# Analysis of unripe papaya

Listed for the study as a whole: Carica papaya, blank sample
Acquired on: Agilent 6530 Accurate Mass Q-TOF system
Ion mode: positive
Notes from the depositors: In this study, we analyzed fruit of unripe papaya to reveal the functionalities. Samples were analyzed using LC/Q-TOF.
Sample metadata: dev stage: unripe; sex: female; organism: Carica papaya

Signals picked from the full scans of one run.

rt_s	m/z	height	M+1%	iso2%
133	212.111	1.9e3	-	-
133	111.010	1.4e3	-	-
133	160.093	1.4e3	-	-
133	191.043	1.3e3	-	-
133	140.953	1.3e3	-	-
133	153.033	1.2e3	-	-
133	184.064	1.5e3	-	-
133	267.128	1.4e3	-	-
133	193.930	1.3e3	-	-
133	203.000	1.2e3	-	-
134	325.110	2.0e3	-	-
134	367.168	2.0e3	-	-
134	129.018	1.5e3	-	-
134	161.978	1.5e3	-	-
134	161.039	2.6e3	-	-
134	187.107	2.5e3	-	-
134	182.984	1.6e3	-	-
134	84.960	1.7e3	-	-
134	367.170	2.1e3	-	-
134	233.051	1.3e3	-	-
134	87.054	1.3e3	-	-
134	153.039	1.2e3	-	-
135	158.001	1.7e3	-	-
135	151.035	3.0e3	-	-
135	168.050	2.3e3	-	-
135	300.130	1.2e3	-	-
135	125.986	2.0e3	-	-
135	149.952	1.9e3	-	-
135	247.041	1.4e3	-	-
135	275.121	1.4e3	-	-
135	136.930	1.3e3	-	-
135	112.005	1.5e3	-	-
135	111.009	1.4e3	-	-
135	130.966	1.4e3	-	-
135	131.051	1.4e3	-	-
136	112.039	3.0e3	-	-
136	143.024	2.2e3	-	-
136	287.025	1.6e3	-	-
136	144.015	1.2e3	-	-
136	119.034	2.2e3	-	-
